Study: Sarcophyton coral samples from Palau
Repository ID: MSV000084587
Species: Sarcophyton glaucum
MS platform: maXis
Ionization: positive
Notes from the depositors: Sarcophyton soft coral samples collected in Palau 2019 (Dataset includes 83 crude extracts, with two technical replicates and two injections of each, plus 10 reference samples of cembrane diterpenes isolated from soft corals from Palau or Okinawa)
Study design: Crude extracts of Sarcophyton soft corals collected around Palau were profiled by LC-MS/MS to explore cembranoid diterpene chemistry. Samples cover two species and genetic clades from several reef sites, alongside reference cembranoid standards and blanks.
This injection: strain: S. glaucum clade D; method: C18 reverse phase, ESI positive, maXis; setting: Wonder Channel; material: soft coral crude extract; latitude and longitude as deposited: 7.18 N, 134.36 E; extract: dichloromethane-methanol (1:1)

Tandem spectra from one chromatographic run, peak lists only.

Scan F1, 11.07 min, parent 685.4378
685.437 (100), 683.596 (1)

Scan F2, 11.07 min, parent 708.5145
665.463 (8), 664.457 (35), 663.455 (77), 609.394 (9), 608.393 (38), 607.391 (100), 553.337 (8), 552.329 (39), 551.327 (92), 497.270 (5), 496.265 (29), 495.264 (89), 440.198 (7), 439.196 (14)

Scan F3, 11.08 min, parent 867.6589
867.658 (100), 865.676 (1), 865.586 (1), 864.607 (1), 811.468 (1), 798.534 (1), 797.527 (3), 796.524 (3), 611.438 (1), 593.268 (1), 592.266 (3), 591.260 (6), 500.991 (1)

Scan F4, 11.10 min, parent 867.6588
867.658 (100), 865.719 (1), 864.727 (1), 798.680 (1), 797.538 (3), 796.526 (3), 591.264 (3), 586.402 (1), 585.390 (1), 237.058 (1)

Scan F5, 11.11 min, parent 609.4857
609.485 (100), 607.471 (4), 606.601 (1), 606.533 (1), 593.615 (1), 592.612 (2), 352.387 (1), 327.219 (1), 326.206 (4), 325.203 (15), 307.135 (1), 282.264 (1), 121.073 (1), 97.070 (1)

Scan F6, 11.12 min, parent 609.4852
609.484 (100), 607.465 (3), 606.538 (1), 606.438 (1), 592.602 (2), 343.210 (1), 327.215 (2), 326.207 (2), 325.201 (20), 311.298 (1), 310.299 (1), 282.263 (2), 231.043 (1), 200.929 (2)

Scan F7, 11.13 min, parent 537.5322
300.300 (5), 299.293 (20), 283.269 (17), 282.265 (100), 281.280 (14)

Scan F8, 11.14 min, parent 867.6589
867.659 (100), 865.688 (2), 865.637 (2), 864.693 (1), 811.471 (2), 800.623 (1), 797.540 (6), 796.527 (7), 593.264 (1), 591.259 (1), 585.383 (1), 560.523 (1), 258.173 (2), 157.097 (1)

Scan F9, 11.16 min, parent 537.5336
300.311 (4), 299.293 (24), 283.269 (23), 282.265 (100), 281.281 (18)

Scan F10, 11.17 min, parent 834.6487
834.648 (100), 831.626 (1), 831.111 (1)

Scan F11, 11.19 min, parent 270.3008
270.300 (100), 268.248 (2), 254.233 (3), 230.124 (2), 227.236 (2), 226.235 (10), 187.201 (3), 186.199 (31), 148.063 (2), 107.055 (3), 102.095 (4)

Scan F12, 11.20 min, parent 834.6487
834.648 (100), 832.716 (1), 832.609 (1), 831.620 (1), 831.115 (1), 496.327 (1), 226.932 (2), 224.183 (1), 210.161 (1)

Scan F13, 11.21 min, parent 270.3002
270.300 (100), 268.252 (2), 226.235 (18), 187.205 (5), 186.199 (41), 184.183 (4), 142.130 (3), 119.055 (2), 114.094 (3), 83.049 (2), 69.032 (6)

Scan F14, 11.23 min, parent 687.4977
687.498 (100), 685.438 (45), 280.110 (18), 279.106 (88)

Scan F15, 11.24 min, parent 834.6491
834.649 (100), 832.729 (2), 832.660 (2), 832.615 (2), 832.131 (1), 831.614 (2), 831.112 (4), 707.617 (2), 563.453 (1), 559.509 (1), 553.275 (1), 226.930 (4), 224.181 (1), 158.940 (2)

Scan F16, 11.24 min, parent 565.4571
565.458 (100), 563.447 (10), 562.526 (2), 310.297 (3), 310.214 (3), 309.208 (3), 282.268 (7), 281.285 (2), 273.129 (2), 264.253 (10), 252.250 (2), 226.935 (4), 158.938 (3), 149.106 (3)

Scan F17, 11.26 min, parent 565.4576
565.458 (100), 563.444 (9), 563.371 (2), 328.352 (2), 311.223 (2), 310.206 (3), 309.206 (7), 307.191 (3), 282.268 (5), 265.257 (5), 264.252 (19), 252.249 (2), 147.090 (2), 121.072 (2)

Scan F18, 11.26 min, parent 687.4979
687.499 (100), 685.437 (60), 280.109 (11), 279.106 (99)

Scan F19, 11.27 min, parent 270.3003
270.301 (100), 268.249 (2), 227.239 (7), 226.234 (9), 189.090 (3), 187.201 (2), 186.199 (24), 184.183 (3), 157.074 (2), 105.036 (2)

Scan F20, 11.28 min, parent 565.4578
565.457 (100), 563.442 (4), 562.532 (2), 310.301 (2), 310.212 (2), 309.207 (11), 283.267 (2), 282.266 (13), 265.256 (6), 264.253 (40), 252.250 (4), 226.934 (3), 158.938 (2), 135.091 (6)

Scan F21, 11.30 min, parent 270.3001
270.300 (100), 268.249 (5), 231.121 (2), 230.126 (2), 227.240 (5), 226.234 (16), 187.203 (3), 186.199 (28), 184.187 (4), 124.056 (2), 114.097 (2), 102.096 (2), 85.066 (2)

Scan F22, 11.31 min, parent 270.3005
270.302 (100), 226.234 (16), 203.080 (2), 186.199 (32), 184.185 (2), 145.073 (3), 102.096 (7)

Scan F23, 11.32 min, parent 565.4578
565.457 (100), 563.440 (73), 310.296 (17), 309.207 (19), 300.277 (10), 299.295 (8), 282.264 (23), 265.256 (20), 264.254 (92), 252.250 (18), 226.934 (27), 158.939 (25), 109.072 (10), 90.941 (8)

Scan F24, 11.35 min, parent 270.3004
270.301 (100), 268.244 (2), 268.143 (2), 254.233 (2), 230.125 (3), 226.233 (16), 204.039 (3), 187.201 (2), 186.200 (32), 186.163 (2), 133.073 (2), 112.042 (2), 102.095 (6), 69.031 (3)

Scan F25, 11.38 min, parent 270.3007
270.300 (100), 268.251 (5), 226.234 (11), 189.091 (2), 187.206 (2), 186.200 (21), 100.078 (2), 83.050 (4), 69.029 (2)

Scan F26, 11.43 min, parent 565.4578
565.457 (100), 563.439 (3), 312.308 (5), 311.229 (3), 310.298 (5), 310.211 (5), 309.206 (11), 299.294 (4), 284.283 (5), 282.263 (8), 264.254 (8), 226.934 (8), 158.940 (5), 107.055 (5)

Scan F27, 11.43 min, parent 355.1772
355.177 (100), 353.164 (6), 90.942 (8), 80.914 (6)

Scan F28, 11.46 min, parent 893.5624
893.562 (34), 616.259 (11), 615.255 (22), 541.246 (7), 540.244 (42), 539.240 (100)

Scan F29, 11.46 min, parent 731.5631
731.560 (100), 729.602 (8), 728.611 (6), 728.569 (6), 687.446 (4), 383.356 (13), 382.344 (4), 381.342 (9), 350.192 (19), 349.187 (88), 175.126 (5), 173.108 (5), 161.108 (7), 147.090 (9)

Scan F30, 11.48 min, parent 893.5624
893.562 (31), 616.264 (8), 615.259 (25), 614.249 (5), 541.243 (5), 540.244 (39), 539.240 (100)

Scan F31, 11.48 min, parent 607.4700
607.472 (31), 605.424 (7), 592.593 (10), 549.452 (7), 548.447 (34), 547.444 (100), 352.388 (7), 296.317 (11), 279.213 (8), 269.209 (7), 200.934 (7), 199.126 (13), 173.107 (7), 133.072 (8)

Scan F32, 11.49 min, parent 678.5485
678.549 (100), 676.535 (3), 675.583 (3), 663.530 (2), 616.556 (3), 615.552 (7), 614.549 (22), 424.303 (5), 423.303 (15), 422.299 (45), 359.304 (5), 358.301 (19), 331.254 (6), 220.150 (3)

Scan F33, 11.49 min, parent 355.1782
355.177 (100), 353.357 (6), 353.161 (8), 353.124 (6), 297.145 (5), 172.913 (9), 80.911 (6)

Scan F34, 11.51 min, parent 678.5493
678.548 (100), 676.598 (3), 676.544 (2), 675.591 (3), 615.550 (13), 614.551 (23), 424.299 (3), 423.305 (15), 422.300 (49), 360.315 (2), 359.298 (2), 358.298 (15), 331.254 (3)

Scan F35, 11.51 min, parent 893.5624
893.558 (30), 616.264 (8), 615.259 (20), 541.245 (8), 540.243 (40), 539.240 (100)

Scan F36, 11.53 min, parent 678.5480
678.548 (100), 676.556 (6), 675.588 (5), 615.544 (7), 614.545 (22), 424.303 (4), 423.302 (13), 422.299 (57), 360.312 (4), 359.297 (6), 358.297 (17), 331.253 (10), 303.256 (4), 226.931 (3)

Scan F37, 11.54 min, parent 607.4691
607.468 (49), 605.389 (12), 604.421 (9), 592.600 (13), 549.447 (10), 548.451 (52), 547.446 (100), 296.318 (16), 291.195 (11), 224.107 (23), 200.929 (16), 199.127 (12), 185.108 (10), 159.089 (11)

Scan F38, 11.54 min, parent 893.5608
893.559 (28), 616.262 (4), 615.255 (19), 541.242 (9), 540.241 (32), 539.240 (100)

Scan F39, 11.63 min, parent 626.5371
626.537 (100), 624.624 (6), 624.492 (6), 624.040 (14), 623.033 (43), 608.625 (12), 607.618 (48), 606.618 (98), 541.009 (6), 311.211 (8), 306.303 (16), 261.094 (13), 99.012 (24), 84.994 (17)

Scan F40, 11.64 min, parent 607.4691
607.469 (66), 547.446 (26), 352.223 (33), 351.218 (100), 291.194 (27), 279.214 (26), 269.210 (36), 213.145 (35), 159.091 (23), 145.075 (33), 133.073 (48), 121.073 (28), 119.056 (29), 107.054 (23)

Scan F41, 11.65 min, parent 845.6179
845.617 (100), 843.649 (9), 842.658 (16), 786.598 (4), 785.593 (9), 775.618 (2), 735.502 (2), 733.485 (5), 675.494 (3), 673.467 (3), 297.085 (6), 279.072 (9), 261.059 (3), 235.078 (2)

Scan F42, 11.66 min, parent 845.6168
845.616 (100), 843.660 (11), 842.651 (14), 787.613 (2), 786.602 (2), 785.593 (6), 734.501 (2), 733.487 (5), 673.467 (3), 297.084 (8), 280.075 (2), 279.073 (8), 251.076 (3), 207.083 (2)

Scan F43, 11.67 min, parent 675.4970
675.497 (74), 614.543 (8), 294.125 (15), 293.123 (100)

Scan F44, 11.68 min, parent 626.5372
626.536 (98), 624.628 (16), 624.041 (9), 623.029 (43), 608.626 (7), 607.620 (35), 606.618 (100), 541.005 (7), 478.989 (6), 311.209 (16), 307.306 (7), 306.301 (21), 99.009 (9), 84.992 (10)

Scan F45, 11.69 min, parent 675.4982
675.499 (70), 294.126 (18), 293.122 (100)

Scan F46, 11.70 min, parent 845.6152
845.616 (100), 843.658 (9), 842.656 (12), 787.604 (2), 786.597 (6), 785.593 (6), 734.488 (3), 733.481 (4), 730.531 (2), 673.466 (3), 561.329 (2), 297.083 (8), 279.069 (8), 235.076 (2)

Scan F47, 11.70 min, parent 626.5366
626.536 (100), 624.627 (11), 624.031 (10), 623.032 (40), 608.626 (7), 607.619 (33), 606.616 (96), 559.137 (4), 370.286 (7), 354.327 (5), 311.208 (13), 306.306 (11), 99.011 (16), 84.992 (10)

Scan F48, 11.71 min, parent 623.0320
623.033 (100), 607.617 (24), 606.618 (82), 558.017 (26), 540.004 (64), 477.988 (30), 475.991 (26), 455.982 (16), 415.964 (13), 413.973 (13), 393.963 (15), 351.957 (7), 306.299 (8), 289.929 (6)

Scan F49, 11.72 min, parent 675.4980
675.497 (65), 614.545 (7), 294.127 (17), 293.122 (100)

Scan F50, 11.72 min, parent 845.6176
845.616 (100), 843.662 (6), 842.653 (9), 787.629 (2), 786.600 (5), 785.591 (6), 734.493 (3), 733.489 (6), 673.462 (3), 298.087 (3), 297.085 (9), 279.072 (13), 233.064 (2), 128.112 (2)

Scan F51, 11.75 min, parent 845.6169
845.617 (100), 843.665 (5), 842.674 (5), 786.601 (4), 785.597 (6), 734.511 (2), 733.471 (3), 674.467 (2), 673.467 (4), 297.085 (13), 280.073 (5), 279.072 (15), 207.081 (2), 128.115 (2)

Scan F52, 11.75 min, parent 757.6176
757.612 (100), 755.594 (11), 754.626 (4), 409.376 (5), 389.262 (5), 387.241 (5), 376.245 (13), 375.242 (56), 349.189 (3), 347.213 (3), 311.254 (4), 215.162 (3), 175.125 (3), 97.070 (5)

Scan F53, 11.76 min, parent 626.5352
626.537 (100), 624.620 (7), 624.031 (14), 623.032 (39), 608.623 (7), 607.621 (33), 606.619 (91), 541.008 (5), 354.328 (7), 312.212 (5), 311.212 (9), 306.303 (14), 99.012 (5), 84.994 (13)

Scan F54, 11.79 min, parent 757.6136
757.615 (100), 755.620 (9), 409.370 (3), 389.265 (3), 383.360 (2), 377.249 (2), 376.246 (15), 375.243 (58), 161.107 (4), 158.941 (3), 149.106 (5), 147.089 (3), 97.067 (6)

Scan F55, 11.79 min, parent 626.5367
626.535 (100), 624.625 (10), 624.031 (15), 623.029 (44), 608.626 (9), 607.623 (39), 606.618 (85), 541.013 (6), 354.325 (6), 311.208 (9), 306.303 (14), 226.933 (6), 99.012 (9), 84.993 (12)

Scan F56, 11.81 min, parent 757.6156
757.614 (100), 755.598 (14), 754.574 (5), 409.377 (7), 387.251 (5), 376.244 (14), 375.243 (66), 371.244 (8), 349.188 (5), 347.204 (4), 311.261 (9), 161.108 (4), 149.107 (7), 135.089 (4)

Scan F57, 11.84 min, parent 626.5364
626.535 (100), 624.627 (12), 624.027 (10), 623.032 (42), 608.636 (12), 607.624 (38), 606.619 (88), 559.133 (5), 311.212 (10), 306.306 (13), 239.219 (4), 226.931 (7), 99.012 (6), 84.992 (5)

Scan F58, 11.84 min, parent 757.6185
757.612 (100), 755.603 (16), 754.607 (5), 575.424 (4), 377.236 (4), 376.245 (11), 375.243 (69), 349.265 (3), 349.189 (3), 311.257 (5), 189.143 (5), 161.107 (6), 147.095 (4), 109.069 (5)

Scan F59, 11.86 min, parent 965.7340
965.736 (100), 963.675 (3), 894.593 (2), 797.534 (2), 310.269 (3), 309.268 (2)

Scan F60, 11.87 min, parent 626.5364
626.538 (100), 624.632 (10), 624.038 (8), 623.029 (28), 608.625 (18), 607.625 (45), 606.620 (94), 355.331 (5), 354.326 (8), 311.210 (23), 306.298 (6), 209.172 (7), 99.012 (14), 84.994 (12)

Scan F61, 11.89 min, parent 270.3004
270.300 (100), 268.251 (3), 227.236 (4), 226.234 (23), 186.199 (34), 132.962 (3)

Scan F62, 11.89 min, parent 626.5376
626.537 (100), 624.620 (10), 624.533 (8), 624.028 (14), 623.034 (43), 608.633 (13), 607.623 (47), 606.621 (100), 355.061 (6), 354.326 (10), 311.209 (12), 306.306 (11), 99.011 (13), 84.993 (16)

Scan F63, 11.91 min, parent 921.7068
921.707 (100), 919.589 (2), 918.576 (4), 904.518 (2), 645.234 (3), 644.236 (2), 643.233 (5), 639.274 (2), 629.229 (1), 628.225 (3), 627.224 (6), 626.228 (5), 625.222 (13), 309.266 (2)

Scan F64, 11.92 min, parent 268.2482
268.248 (35), 227.237 (11), 226.233 (87), 187.203 (14), 186.199 (100), 184.184 (14), 170.167 (9), 156.152 (10), 102.092 (13), 100.076 (9), 97.071 (10), 83.050 (19), 81.035 (8)

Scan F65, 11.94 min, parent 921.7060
921.707 (100), 919.601 (2), 918.588 (2), 903.518 (2), 645.257 (3), 644.233 (4), 643.235 (5), 639.277 (2), 628.219 (1), 627.220 (7), 626.225 (6), 625.223 (19), 593.195 (1), 579.261 (2)

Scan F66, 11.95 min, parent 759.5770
759.577 (100), 757.573 (9), 756.628 (2), 649.467 (1), 648.454 (6), 647.452 (16), 535.325 (2), 423.197 (2), 381.353 (2), 375.239 (1), 349.266 (1), 311.260 (2), 255.194 (2), 97.068 (4)

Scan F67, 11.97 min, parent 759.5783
759.580 (100), 757.600 (5), 757.577 (5), 756.605 (2), 649.457 (1), 648.457 (4), 647.450 (14), 535.321 (3), 409.379 (2), 375.244 (1), 350.193 (1), 349.187 (2), 255.196 (1), 97.068 (2)

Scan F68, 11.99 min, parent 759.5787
759.579 (100), 757.574 (3), 649.460 (1), 648.456 (4), 647.451 (15), 536.328 (1), 535.320 (3), 517.303 (1), 423.190 (1), 349.184 (1), 255.195 (1), 179.123 (1), 97.068 (2), 83.048 (1)

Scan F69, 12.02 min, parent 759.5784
759.578 (100), 757.584 (5), 756.613 (1), 648.451 (4), 647.450 (11), 536.329 (2), 535.323 (3), 517.314 (1), 383.357 (1), 349.189 (4), 311.259 (1), 255.192 (2), 147.091 (1), 97.068 (1)

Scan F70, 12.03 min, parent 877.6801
877.680 (100), 875.596 (1), 874.739 (1), 874.604 (1), 873.592 (1), 811.461 (1), 685.461 (1), 674.988 (1), 596.284 (1), 595.272 (1), 310.270 (1), 309.264 (1), 224.181 (1), 207.980 (1)

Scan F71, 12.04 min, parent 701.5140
701.513 (86), 294.126 (14), 293.122 (100)

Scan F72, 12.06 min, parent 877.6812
877.680 (100), 875.771 (2), 875.671 (2), 874.703 (2), 812.456 (2), 811.472 (3), 596.289 (2), 561.431 (2), 226.934 (1), 207.975 (2), 158.939 (2)

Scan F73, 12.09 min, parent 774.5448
774.547 (86), 772.573 (84), 771.624 (28), 733.502 (13), 732.507 (42), 731.501 (100), 634.529 (21), 633.520 (35), 463.214 (20), 307.285 (22), 184.050 (26), 163.984 (50), 120.936 (24), 104.075 (11)

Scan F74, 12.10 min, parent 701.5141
701.512 (90), 699.536 (6), 317.162 (5), 294.127 (15), 293.122 (100), 226.932 (6)

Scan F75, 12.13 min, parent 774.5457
774.546 (100), 772.571 (37), 771.623 (14), 733.510 (18), 732.503 (52), 731.500 (100), 634.525 (19), 633.523 (41), 611.537 (14), 463.215 (23), 307.288 (15), 184.051 (23), 163.984 (59), 120.935 (29)

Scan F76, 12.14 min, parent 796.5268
796.529 (100), 794.613 (3), 735.528 (4), 185.968 (6), 185.052 (3), 184.051 (52), 167.956 (11), 132.073 (2), 104.074 (2)

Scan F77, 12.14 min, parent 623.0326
623.031 (100), 607.622 (8), 606.618 (21), 558.013 (21), 541.011 (9), 540.004 (81), 477.982 (31), 475.989 (14), 455.981 (13), 415.965 (8), 413.970 (8), 393.962 (18), 351.951 (7), 331.942 (9)

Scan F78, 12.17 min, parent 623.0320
623.031 (100), 607.625 (6), 606.619 (14), 558.017 (26), 541.003 (10), 540.004 (79), 477.985 (28), 475.989 (18), 457.981 (7), 455.981 (18), 415.965 (12), 413.968 (10), 393.961 (16), 331.941 (6)

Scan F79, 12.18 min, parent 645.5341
522.513 (8), 521.509 (38), 520.506 (100), 519.495 (7), 518.491 (18), 503.498 (36), 502.495 (94), 501.482 (6), 500.481 (18), 281.253 (8), 280.249 (29), 265.257 (15), 264.253 (69), 262.237 (14)

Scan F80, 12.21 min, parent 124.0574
124.057 (100), 122.065 (4), 110.050 (3), 107.029 (10), 106.033 (3), 97.043 (3), 95.027 (2), 84.023 (2), 83.025 (33), 79.018 (2)

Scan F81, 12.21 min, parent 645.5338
522.512 (6), 521.509 (44), 520.505 (100), 519.493 (9), 518.489 (23), 503.500 (35), 502.494 (92), 501.479 (8), 500.479 (21), 281.252 (9), 280.250 (33), 265.257 (13), 264.254 (82), 262.238 (16)

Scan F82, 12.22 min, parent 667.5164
667.516 (87), 665.499 (24), 562.506 (9), 561.503 (34), 560.500 (90), 559.484 (10), 558.482 (20), 543.491 (29), 542.488 (74), 540.472 (26), 226.932 (18), 158.938 (8), 147.987 (100), 129.974 (19)

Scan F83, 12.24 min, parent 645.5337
522.512 (8), 521.508 (40), 520.506 (100), 519.492 (11), 518.491 (26), 503.498 (35), 502.495 (93), 501.484 (10), 500.479 (28), 281.254 (9), 280.249 (33), 265.257 (18), 264.253 (80), 262.237 (22)

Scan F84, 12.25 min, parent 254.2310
254.232 (21), 228.874 (6), 213.223 (13), 212.217 (100), 156.149 (5), 116.943 (4), 115.934 (11), 97.066 (5), 83.049 (6)

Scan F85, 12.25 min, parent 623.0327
623.032 (100), 558.015 (26), 541.005 (8), 540.004 (85), 477.985 (27), 475.989 (20), 457.980 (6), 455.982 (18), 415.965 (12), 413.970 (11), 393.962 (16), 351.951 (6), 331.944 (12), 289.929 (4)

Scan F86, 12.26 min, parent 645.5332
522.515 (9), 521.510 (37), 520.506 (93), 519.494 (10), 518.490 (33), 503.498 (39), 502.495 (100), 501.481 (13), 500.480 (30), 281.253 (8), 280.249 (41), 265.255 (21), 264.253 (88), 262.237 (22)

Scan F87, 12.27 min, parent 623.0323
623.032 (100), 558.015 (28), 541.008 (9), 540.004 (79), 477.985 (30), 475.990 (15), 457.979 (5), 455.981 (16), 415.965 (10), 413.969 (11), 393.963 (16), 351.952 (6), 331.942 (7), 289.930 (5)

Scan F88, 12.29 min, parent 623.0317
623.032 (100), 558.016 (27), 541.007 (9), 540.004 (90), 477.985 (34), 475.989 (20), 457.976 (5), 455.983 (15), 415.965 (12), 413.971 (13), 393.962 (20), 351.950 (9), 331.943 (10), 289.931 (6)

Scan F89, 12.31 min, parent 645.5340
521.508 (32), 520.505 (100), 519.494 (18), 518.491 (37), 504.501 (9), 503.497 (38), 502.494 (95), 500.480 (31), 280.249 (38), 265.257 (16), 264.253 (79), 263.243 (9), 262.236 (26), 121.071 (9)

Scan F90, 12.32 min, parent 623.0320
623.032 (100), 558.015 (28), 541.006 (9), 540.004 (81), 477.986 (35), 475.989 (19), 457.979 (5), 455.983 (17), 415.966 (11), 413.970 (12), 393.964 (21), 351.950 (6), 331.943 (9), 289.930 (5)

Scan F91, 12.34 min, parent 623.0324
623.032 (100), 558.014 (27), 541.006 (10), 540.004 (86), 477.985 (31), 475.989 (19), 457.979 (5), 455.982 (15), 415.965 (11), 413.969 (13), 393.963 (18), 351.950 (7), 331.943 (9), 289.929 (5)

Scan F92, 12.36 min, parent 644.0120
644.012 (44), 521.508 (28), 520.505 (100), 518.492 (20), 503.496 (23), 502.496 (91), 500.477 (25), 339.180 (15), 327.215 (19), 280.249 (24), 264.253 (66), 262.237 (20), 250.922 (15), 214.899 (17)

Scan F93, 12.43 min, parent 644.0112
644.008 (100), 520.508 (24), 502.501 (12), 341.206 (12), 339.180 (15), 328.220 (16), 327.219 (33), 325.201 (14), 280.249 (14), 264.250 (11), 262.244 (11), 248.883 (16), 232.909 (12), 214.898 (13)

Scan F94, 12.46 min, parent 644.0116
644.012 (100), 521.513 (9), 520.507 (17), 502.488 (17), 341.196 (24), 339.180 (22), 328.217 (15), 327.218 (40), 282.870 (17), 264.254 (15), 250.921 (10), 230.871 (9), 214.897 (17), 188.896 (13)
